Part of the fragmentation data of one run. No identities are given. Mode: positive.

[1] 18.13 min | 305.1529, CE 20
(40.9142 5)|(45.2159 5)|(46.9335 5)|(57.8419 5)|(58.0635 33)|(62.2029 5)|(66.4480 5)|(73.8164 5)|(87.5254 5)|(91.5224 5)|(91.5344 5)|(92.6581 5)|(112.7834 5)|(120.6855 5)|(143.7231 5)|(154.9065 5)|(156.0121 16)|(212.2314 36)|(213.2389 24)|(260.7791 5)|(268.5469 5)|(305.1530 100)

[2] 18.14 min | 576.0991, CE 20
(40.9605 68)|(44.0496 62)|(58.0405 13)|(63.8902 13)|(143.8588 13)|(151.8699 13)|(159.1449 13)|(165.0357 13)|(195.1284 94)|(208.0269 13)|(219.8584 13)|(231.9644 13)|(245.1767 13)|(281.0509 14)|(338.3225 13)|(351.7988 13)|(464.3808 24)|(464.4051 38)|(473.8333 94)|(503.1028 27)|(517.3578 32)|(576.0981 100)

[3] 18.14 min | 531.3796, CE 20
(99.8850 2)|(152.1800 2)|(236.1845 2)|(279.7679 2)|(290.1306 2)|(294.0793 2)|(325.3035 2)|(343.6803 2)|(357.7254 2)|(415.2823 2)|(483.2855 2)|(492.2237 2)|(507.0773 2)|(529.3997 5)|(531.3782 100)

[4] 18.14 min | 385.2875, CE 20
(45.0386 3)|(57.0701 16)|(65.0385 3)|(184.0685 20)|(231.1297 3)|(251.9763 3)|(264.2646 10)|(308.1516 3)|(311.7654 3)|(318.7223 3)|(321.3148 9)|(322.3098 10)|(324.3272 10)|(325.2121 7)|(331.2104 15)|(341.8209 3)|(367.3291 14)|(376.0460 3)|(380.3741 3)|(385.2874 100)

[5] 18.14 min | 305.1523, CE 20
(43.1290 3)|(45.0913 3)|(54.2258 3)|(57.0690 10)|(58.0658 9)|(76.1435 3)|(88.6139 3)|(101.9914 3)|(106.2282 3)|(139.8455 3)|(145.9836 3)|(152.0210 3)|(156.1373 17)|(174.3381 3)|(195.8843 3)|(197.2240 3)|(212.2374 22)|(223.5889 3)|(235.2386 4)|(252.3756 3)|(299.2825 3)|(305.1521 100)

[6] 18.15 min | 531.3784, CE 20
(40.9616 16)|(60.0430 9)|(138.1075 2)|(165.0884 8)|(233.1028 2)|(236.2285 6)|(293.1179 2)|(300.2350 2)|(309.0689 9)|(349.1829 7)|(349.3915 2)|(442.7748 2)|(455.1364 2)|(464.3773 8)|(468.3211 2)|(495.0103 2)|(522.2379 2)|(529.3574 3)|(531.3776 100)

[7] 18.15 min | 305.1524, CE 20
(58.0635 28)|(94.0674 29)|(108.0434 13)|(212.2327 56)|(219.0992 12)|(291.0903 18)|(305.1546 100)

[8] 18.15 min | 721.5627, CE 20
(59.0582 15)|(124.9982 15)|(178.1648 11)|(184.0734 9)|(218.0998 14)|(233.2249 13)|(253.1429 8)|(313.2716 9)|(351.2102 45)|(353.2235 49)|(355.2580 18)|(369.3436 11)|(370.3500 9)|(397.2891 12)|(435.1850 9)|(540.4714 13)|(666.4674 10)|(691.9013 11)|(705.7136 14)|(719.5266 86)|(719.5479 100)|(721.5649 91)

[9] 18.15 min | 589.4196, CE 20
(68.9306 2)|(121.0726 2)|(124.9740 2)|(131.8591 2)|(158.0700 2)|(166.8538 2)|(199.0887 5)|(219.0972 5)|(222.0756 2)|(250.1762 10)|(255.8381 2)|(285.1831 2)|(307.2611 7)|(310.3077 6)|(325.7957 2)|(352.3563 9)|(354.8654 2)|(364.3732 2)|(375.1965 5)|(587.3851 11)|(587.5399 2)|(589.4202 100)

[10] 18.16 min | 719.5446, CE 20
(57.0678 20)|(120.0853 16)|(155.0828 11)|(173.1265 10)|(184.0726 46)|(217.1953 13)|(219.2090 11)|(237.1109 10)|(264.2012 11)|(335.2130 10)|(336.2217 12)|(350.1977 13)|(351.2085 53)|(352.2207 12)|(353.1918 15)|(353.2248 20)|(461.3235 11)|(659.7523 14)|(677.2781 11)|(717.5311 75)|(717.5728 11)|(719.5475 100)

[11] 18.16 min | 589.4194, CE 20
(64.0008 2)|(67.0052 2)|(149.0939 7)|(172.8472 2)|(187.9245 2)|(206.9470 2)|(224.2192 2)|(271.2089 2)|(279.1194 6)|(281.2913 4)|(293.0453 2)|(310.3096 7)|(331.1137 2)|(392.2673 2)|(410.7975 2)|(483.0296 3)|(531.3690 3)|(587.4125 4)|(587.4322 8)|(587.5374 8)|(587.8197 2)|(589.4226 100)

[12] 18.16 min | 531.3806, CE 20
(73.0245 9)|(110.0989 2)|(146.9940 8)|(171.8897 2)|(230.2130 2)|(231.1536 2)|(280.2097 2)|(283.2574 5)|(339.8333 2)|(343.7065 2)|(359.1984 2)|(364.1662 2)|(366.2598 2)|(397.1041 2)|(432.4052 2)|(433.1467 9)|(464.3909 5)|(485.3471 6)|(515.3211 6)|(523.5217 4)|(529.3667 5)|(531.3790 100)

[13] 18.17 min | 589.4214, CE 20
(41.9074 2)|(150.8219 2)|(151.1000 2)|(169.9947 12)|(187.1152 2)|(207.1069 6)|(219.0942 13)|(229.8126 2)|(273.2446 2)|(280.2939 2)|(281.2944 8)|(282.2951 7)|(360.9132 2)|(373.2315 9)|(394.9053 2)|(437.8936 2)|(464.3845 6)|(477.1645 13)|(479.3092 6)|(573.4189 4)|(587.4709 5)|(589.4223 100)

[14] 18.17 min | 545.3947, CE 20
(46.0633 9)|(53.0196 2)|(188.1443 2)|(209.1619 2)|(230.2583 2)|(247.2061 7)|(305.1346 8)|(329.7709 2)|(348.0121 2)|(390.9080 3)|(396.4247 2)|(403.2223 5)|(405.2986 2)|(410.0720 5)|(417.9251 9)|(447.0980 2)|(480.8457 2)|(500.9799 2)|(520.4794 2)|(524.7552 2)|(545.3978 100)

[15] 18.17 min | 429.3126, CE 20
(78.0230 4)|(159.1924 4)|(160.0102 16)|(197.2063 4)|(232.8917 4)|(235.8995 4)|(268.7298 4)|(317.1358 17)|(325.0125 10)|(341.2087 17)|(342.2077 16)|(354.9898 4)|(404.4858 4)|(415.0517 4)|(429.3126 100)

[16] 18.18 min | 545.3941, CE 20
(124.0567 1)|(130.0318 1)|(156.8531 1)|(179.1021 10)|(203.0405 1)|(225.1332 1)|(268.9875 2)|(273.0285 6)|(293.2175 1)|(301.9313 1)|(304.1694 1)|(329.1998 4)|(340.9410 1)|(343.0076 1)|(349.3033 4)|(381.9452 1)|(391.9125 1)|(461.7863 1)|(484.3403 3)|(491.3523 1)|(541.6749 3)|(545.3937 100)

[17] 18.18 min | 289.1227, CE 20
(155.0318 4)|(160.9942 4)|(176.1003 4)|(236.1072 4)|(247.2879 4)|(274.3265 4)|(289.1233 100)

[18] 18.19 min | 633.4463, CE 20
(82.0725 2)|(100.1081 2)|(200.2395 2)|(228.2593 2)|(237.0887 2)|(251.0988 2)|(266.2830 7)|(277.8363 2)|(283.2570 6)|(294.2395 3)|(321.2273 2)|(341.3153 7)|(426.3150 2)|(432.3487 7)|(437.2412 3)|(439.0521 2)|(443.9331 2)|(459.6744 2)|(563.4291 4)|(617.4138 7)|(617.5993 12)|(633.4470 100)

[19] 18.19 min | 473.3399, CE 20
(62.0840 3)|(75.1075 3)|(140.0239 3)|(172.1127 7)|(222.9407 3)|(305.1491 12)|(344.3135 8)|(386.9500 3)|(440.3181 9)|(473.3395 100)

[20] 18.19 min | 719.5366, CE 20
(46.0656 6)|(184.0685 5)|(185.0757 6)|(279.0904 10)|(283.2597 6)|(351.2094 6)|(369.3458 5)|(370.3524 5)|(371.3636 4)|(503.3040 4)|(544.9761 6)|(575.4365 8)|(576.4929 5)|(589.4589 4)|(591.3717 4)|(628.4302 5)|(630.4330 6)|(651.4019 4)|(661.2834 7)|(717.4874 10)|(717.5325 63)|(719.5395 100)

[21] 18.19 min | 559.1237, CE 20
(209.0272 4)|(263.1246 2)|(286.0085 1)|(342.0335 1)|(345.2026 2)|(356.0604 2)|(373.0919 2)|(374.0956 1)|(417.2198 1)|(444.2773 2)|(557.3552 2)|(557.3921 1)|(559.1234 100)

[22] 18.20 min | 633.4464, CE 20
(55.0528 4)|(96.8546 1)|(119.1108 1)|(163.8747 1)|(241.7239 1)|(267.1165 6)|(291.7767 1)|(334.8163 1)|(355.0135 1)|(362.3240 1)|(379.8410 1)|(383.0088 1)|(420.8031 1)|(428.7068 1)|(454.2650 3)|(506.0060 4)|(513.8669 1)|(526.4709 3)|(536.5728 1)|(602.8184 2)|(631.2653 3)|(633.4464 100)

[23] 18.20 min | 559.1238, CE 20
(45.0417 1)|(175.1441 2)|(209.0273 2)|(224.0609 2)|(283.0430 2)|(322.2079 1)|(373.0952 2)|(454.0767 1)|(463.2700 2)|(501.3675 2)|(503.3572 1)|(516.4702 1)|(559.1231 100)

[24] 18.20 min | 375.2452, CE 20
(57.0698 2)|(133.1545 1)|(171.0730 2)|(329.1998 2)|(375.2458 100)

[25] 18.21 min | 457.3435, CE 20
(51.9991 2)|(120.9670 11)|(146.1095 7)|(164.9549 2)|(165.0885 9)|(177.1117 10)|(185.0721 8)|(198.8142 2)|(255.8180 2)|(261.0786 2)|(270.0325 2)|(271.1496 10)|(271.9419 2)|(272.1312 2)|(316.1797 8)|(346.8607 2)|(361.1223 2)|(370.2290 9)|(414.3698 5)|(439.3741 7)|(455.1929 6)|(457.3451 100)

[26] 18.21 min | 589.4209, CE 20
(88.1116 2)|(146.8756 1)|(166.8498 1)|(190.8314 1)|(214.8165 1)|(216.9341 1)|(219.0988 5)|(238.1839 1)|(239.9631 3)|(281.0472 5)|(327.1560 6)|(360.3191 5)|(369.3521 5)|(399.2578 3)|(482.3190 2)|(483.0233 2)|(503.2694 4)|(529.3595 4)|(587.4087 3)|(587.4414 7)|(587.5367 7)|(589.4190 100)

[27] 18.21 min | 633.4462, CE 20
(104.9991 8)|(133.0827 2)|(247.0507 1)|(251.2504 8)|(298.2769 7)|(320.2252 5)|(321.0921 1)|(335.2996 1)|(383.3657 1)|(429.1121 2)|(438.2327 4)|(468.9743 1)|(472.3535 1)|(488.3398 1)|(500.4137 7)|(513.2971 1)|(523.4023 1)|(548.3325 2)|(617.6084 4)|(618.6094 5)|(631.5613 6)|(633.4479 100)

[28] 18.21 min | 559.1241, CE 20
(207.0288 2)|(207.9384 1)|(269.9938 2)|(281.8998 1)|(314.1147 2)|(433.3795 2)|(445.2531 1)|(463.9738 1)|(476.9012 1)|(529.2072 1)|(553.1506 3)|(557.3939 1)|(557.4456 2)|(559.1245 100)

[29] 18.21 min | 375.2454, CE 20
(45.0331 3)|(57.0698 6)|(107.0705 2)|(287.0045 2)|(375.2457 100)

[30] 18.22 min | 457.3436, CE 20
(51.9991 2)|(57.0689 6)|(61.0392 7)|(133.0836 10)|(177.0863 7)|(209.1159 8)|(227.1253 3)|(240.1681 6)|(327.0729 6)|(345.2119 5)|(374.6666 2)|(423.0760 2)|(457.3445 100)

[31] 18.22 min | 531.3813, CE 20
(46.0643 2)|(49.9568 2)|(148.9209 8)|(167.8257 2)|(172.8141 2)|(227.8582 2)|(266.2795 8)|(275.8802 2)|(287.3264 2)|(309.1650 15)|(315.8582 2)|(330.2066 3)|(342.7078 2)|(424.3885 5)|(424.9467 2)|(446.6926 2)|(467.4245 10)|(472.7191 2)|(506.8225 2)|(521.7853 9)|(531.3803 100)

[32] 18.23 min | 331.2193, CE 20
(102.0327 87)|(123.1289 19)|(154.9398 19)|(159.9072 19)|(168.9580 72)|(169.9971 19)|(228.0053 19)|(233.2132 19)|(240.2646 100)|(241.2861 68)|(284.9442 19)|(303.2792 19)|(313.0683 21)|(331.2211 100)

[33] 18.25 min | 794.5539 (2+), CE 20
(146.9784 100)|(184.0705 70)|(369.3462 30)|(523.2516 17)|(597.4786 25)|(599.4942 24)|(623.4951 20)|(625.5110 21)|(626.5745 17)|(722.4767 19)|(723.4783 22)|(780.5421 28)|(781.5389 21)|(782.5547 37)|(783.5729 21)|(787.5554 19)|(796.6108 29)|(796.6901 17)|(806.5533 39)|(808.5735 34)|(809.5775 32)|(810.5831 23)

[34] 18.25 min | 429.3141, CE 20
(41.0408 16)|(43.0537 20)|(44.0197 3)|(54.9620 3)|(67.0541 3)|(68.0565 15)|(158.1328 15)|(175.8730 3)|(201.7994 3)|(204.1169 3)|(260.8095 3)|(287.7460 4)|(307.1426 3)|(338.1433 3)|(357.8622 3)|(365.2588 12)|(383.7166 3)|(400.1448 3)|(413.1384 10)|(416.7890 3)|(420.6548 3)|(429.3115 100)

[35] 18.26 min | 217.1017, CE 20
(59.8943 100)|(71.2040 100)|(80.4038 100)|(123.9709 100)|(151.5021 100)|(183.1355 100)|(189.5309 100)|(204.3325 100)

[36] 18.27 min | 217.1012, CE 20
(111.9537 100)|(143.9795 100)

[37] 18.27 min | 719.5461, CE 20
(119.0828 11)|(161.1315 17)|(162.1308 9)|(184.0723 31)|(217.1916 13)|(236.1023 11)|(250.1653 14)|(331.2145 10)|(332.1905 10)|(349.1888 23)|(349.2332 20)|(351.2111 18)|(351.2333 9)|(353.2260 43)|(369.3439 12)|(371.3491 10)|(547.4587 11)|(591.5215 13)|(635.3595 11)|(717.3930 14)|(717.5393 49)|(719.5485 100)

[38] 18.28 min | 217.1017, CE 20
(67.0360 14)|(127.1232 12)|(156.8531 12)|(177.1008 12)|(192.1494 12)|(217.1018 100)

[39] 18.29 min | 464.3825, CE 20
(40.9605 1)|(45.0322 2)|(71.0845 1)|(111.0405 1)|(163.1487 1)|(184.0688 1)|(186.0830 1)|(351.8720 1)|(377.1979 1)|(415.6540 1)|(433.2482 1)|(464.3832 100)

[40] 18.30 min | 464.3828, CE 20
(45.0321 2)|(46.0642 2)|(55.0527 1)|(127.0349 1)|(178.9185 1)|(256.8827 1)|(264.2553 1)|(275.0604 1)|(314.3236 1)|(329.2294 1)|(330.2354 1)|(379.1942 1)|(461.7560 1)|(461.9413 1)|(464.3829 100)

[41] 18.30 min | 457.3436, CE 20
(42.0406 4)|(43.0532 1)|(46.0674 5)|(68.9398 1)|(76.9576 1)|(86.8796 1)|(109.0361 1)|(153.8442 1)|(192.0513 5)|(222.9454 1)|(230.0690 2)|(246.2016 1)|(255.2803 1)|(288.1336 4)|(297.8262 4)|(314.8088 1)|(315.1583 3)|(320.1225 1)|(331.0766 1)|(339.3409 1)|(386.6779 1)|(457.3449 100)

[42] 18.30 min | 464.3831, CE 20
(46.0248 1)|(111.0376 1)|(171.1383 1)|(177.1113 1)|(178.1131 1)|(335.1649 1)|(351.8749 1)|(357.1422 1)|(385.2940 1)|(391.2061 1)|(464.3835 100)

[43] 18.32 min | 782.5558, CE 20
(58.0643 3)|(60.0806 4)|(83.0850 3)|(95.0837 3)|(109.1001 3)|(124.9970 5)|(135.1134 2)|(146.9788 27)|(149.1299 3)|(163.0133 4)|(184.0706 100)|(185.0736 10)|(239.2349 3)|(577.5126 5)|(597.4954 3)|(599.4885 3)|(723.4841 4)|(734.9193 3)|(758.5565 3)|(759.5581 2)|(780.5426 18)|(782.5578 19)

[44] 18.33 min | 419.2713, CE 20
(55.0540 5)|(57.0719 7)|(103.8570 1)|(143.1358 1)|(149.0228 4)|(175.0694 1)|(190.2240 1)|(202.9867 1)|(222.9806 1)|(273.1797 1)|(329.0663 1)|(333.1639 2)|(336.3191 3)|(359.1954 1)|(419.2713 100)

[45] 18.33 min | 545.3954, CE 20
(60.0427 9)|(62.9589 1)|(116.8658 1)|(133.0818 3)|(196.0955 1)|(202.9969 1)|(218.9086 1)|(221.9538 1)|(224.9352 1)|(241.9854 1)|(258.2774 1)|(274.9308 1)|(341.4055 1)|(379.0450 1)|(425.7992 1)|(441.2480 3)|(487.3531 3)|(497.4892 1)|(525.4971 1)|(528.4704 2)|(545.3945 100)

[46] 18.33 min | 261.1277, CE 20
(43.0536 22)|(99.8944 3)|(107.9541 15)|(179.7798 3)|(184.2198 3)|(192.1467 11)|(261.1277 100)

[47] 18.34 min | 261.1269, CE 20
(48.9181 3)|(54.8945 3)|(118.8450 3)|(132.0412 11)|(159.0081 3)|(261.1259 100)

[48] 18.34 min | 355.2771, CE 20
(58.0645 10)|(83.1095 2)|(115.9839 2)|(118.8690 2)|(150.9742 13)|(155.9607 2)|(180.9851 2)|(194.2511 2)|(277.0401 7)|(299.9518 2)|(310.3098 6)|(315.0295 11)|(324.0957 2)|(350.8325 2)|(355.2783 100)

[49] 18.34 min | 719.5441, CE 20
(40.9624 11)|(184.0664 15)|(185.0395 5)|(288.2734 8)|(349.1914 10)|(349.2296 17)|(350.2000 7)|(351.2072 47)|(352.2148 9)|(353.2295 6)|(354.2262 11)|(369.3379 12)|(426.3338 7)|(462.3677 8)|(491.2889 9)|(519.3583 5)|(554.8604 8)|(633.3833 9)|(717.4348 6)|(717.5215 20)|(717.5667 44)|(719.5491 100)

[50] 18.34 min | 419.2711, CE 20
(56.9645 3)|(58.0729 2)|(71.0861 5)|(88.9427 1)|(92.9716 1)|(194.7991 1)|(219.0927 2)|(239.8191 1)|(255.2000 1)|(265.7698 1)|(286.0148 4)|(312.2318 1)|(317.7774 1)|(337.7908 1)|(340.9464 3)|(341.2627 3)|(350.0675 1)|(368.3299 1)|(374.3192 2)|(405.1971 3)|(419.2721 100)

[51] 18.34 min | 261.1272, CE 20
(43.0392 2)|(55.9499 2)|(69.0701 10)|(105.1456 2)|(105.9174 2)|(112.1533 2)|(126.8823 2)|(258.7172 10)|(261.1274 100)

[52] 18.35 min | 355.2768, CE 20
(131.0841 4)|(133.0838 13)|(182.0818 15)|(201.1615 14)|(266.2235 4)|(279.1163 4)|(330.8707 4)|(355.2776 100)

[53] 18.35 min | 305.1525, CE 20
(51.8791 3)|(55.0158 11)|(55.3601 3)|(56.3668 3)|(58.0655 23)|(58.7395 3)|(61.2152 3)|(91.0530 28)|(93.0686 3)|(97.1023 3)|(116.1973 3)|(121.3356 3)|(180.7695 3)|(191.1268 3)|(211.6995 3)|(212.2367 17)|(223.5348 3)|(232.9374 8)|(242.2715 3)|(296.7808 3)|(305.1542 100)

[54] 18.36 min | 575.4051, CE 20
(46.9486 2)|(80.0321 2)|(111.1436 2)|(136.0452 11)|(153.0343 2)|(195.1217 8)|(230.2702 2)|(249.1303 9)|(277.3493 2)|(383.8890 2)|(445.2295 5)|(464.3833 7)|(525.6016 2)|(573.5154 4)|(575.4053 100)

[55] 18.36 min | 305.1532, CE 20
(40.9601 11)|(42.0194 2)|(46.8496 2)|(49.7305 2)|(58.0651 45)|(65.0361 11)|(90.0846 2)|(127.2792 2)|(140.2621 2)|(158.3488 2)|(198.1964 2)|(212.2346 12)|(235.7402 2)|(288.2386 6)|(305.1540 100)

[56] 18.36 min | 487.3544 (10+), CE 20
(46.0648 28)|(99.0606 6)|(152.1382 14)|(155.0829 5)|(158.9087 4)|(159.1367 4)|(159.6851 3)|(176.1427 13)|(182.1861 6)|(297.6098 3)|(343.7938 9)|(350.3730 4)|(408.3573 3)|(424.3911 31)|(425.3952 12)|(426.3679 3)|(442.4028 33)|(443.4088 5)|(444.4003 5)|(487.3541 100)|(489.3343 5)|(489.3553 5)

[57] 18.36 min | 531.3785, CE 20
(46.0708 14)|(57.0677 8)|(58.0739 8)|(88.0438 2)|(133.0861 10)|(193.8482 2)|(224.9588 2)|(226.0870 2)|(265.9566 8)|(305.3108 2)|(459.3646 4)|(464.3867 7)|(486.3341 5)|(487.3393 5)|(487.5969 2)|(531.3776 100)

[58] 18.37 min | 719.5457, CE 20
(40.9610 26)|(184.0707 14)|(207.0936 15)|(261.2536 18)|(298.1147 11)|(309.0771 11)|(335.2167 32)|(336.2189 12)|(349.1564 10)|(349.1951 29)|(349.2447 10)|(351.2093 100)|(353.2276 31)|(354.2289 15)|(369.3458 10)|(370.3463 10)|(463.3512 9)|(615.4903 15)|(619.4697 8)|(633.4545 10)|(717.5379 50)|(719.5478 89)

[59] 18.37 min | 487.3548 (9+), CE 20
(43.0528 21)|(46.0649 78)|(57.0687 14)|(154.1543 10)|(158.1336 7)|(176.1466 15)|(199.9726 9)|(266.2808 17)|(272.1490 8)|(310.1412 6)|(379.2777 7)|(424.3920 67)|(424.4549 5)|(425.3962 21)|(426.3698 6)|(426.3979 13)|(428.3429 6)|(442.4007 18)|(443.4026 13)|(485.3774 6)|(487.3558 100)|(489.3326 7)

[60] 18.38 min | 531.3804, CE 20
(67.0538 6)|(102.0454 2)|(207.1144 2)|(277.1608 2)|(283.2620 5)|(316.1794 7)|(320.7261 2)|(327.0565 2)|(376.8571 2)|(384.9984 2)|(531.3800 100)

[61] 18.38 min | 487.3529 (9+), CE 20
(41.0432 6)|(46.0646 22)|(73.0275 6)|(119.0836 4)|(139.0920 5)|(154.1563 5)|(158.1330 12)|(176.1440 11)|(266.2801 5)|(267.2685 4)|(284.2923 4)|(315.1767 7)|(344.2245 4)|(424.3914 37)|(425.3922 10)|(442.4017 20)|(443.4054 9)|(444.4008 3)|(487.3535 100)|(489.3030 4)|(489.3322 6)|(489.3541 6)

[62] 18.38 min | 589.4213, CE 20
(58.8950 1)|(82.9435 5)|(89.0836 4)|(96.0176 4)|(128.1158 1)|(175.9856 1)|(212.8812 1)|(216.0899 1)|(217.1913 7)|(219.0978 9)|(241.1768 1)|(304.1913 1)|(316.1634 4)|(346.0943 3)|(358.2970 4)|(373.2235 5)|(447.2502 4)|(448.2682 3)|(490.9866 1)|(587.4327 8)|(587.5383 4)|(589.4178 100)

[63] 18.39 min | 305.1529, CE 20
(47.2182 5)|(57.2767 5)|(58.4532 5)|(65.0374 26)|(81.9572 5)|(92.0581 24)|(140.6011 5)|(141.8563 5)|(160.7350 5)|(178.0601 5)|(194.4658 5)|(212.2341 45)|(232.8725 5)|(236.1147 27)|(248.7174 10)|(254.7783 6)|(267.7027 5)|(297.7130 5)|(305.1536 100)

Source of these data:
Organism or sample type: Homo sapiens
Mass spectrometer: Bruker TIMS tof MS
Preparation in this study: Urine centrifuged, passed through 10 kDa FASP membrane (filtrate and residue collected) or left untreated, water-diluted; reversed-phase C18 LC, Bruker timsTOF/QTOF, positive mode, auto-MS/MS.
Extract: FASP filtrate
Material: urine
Run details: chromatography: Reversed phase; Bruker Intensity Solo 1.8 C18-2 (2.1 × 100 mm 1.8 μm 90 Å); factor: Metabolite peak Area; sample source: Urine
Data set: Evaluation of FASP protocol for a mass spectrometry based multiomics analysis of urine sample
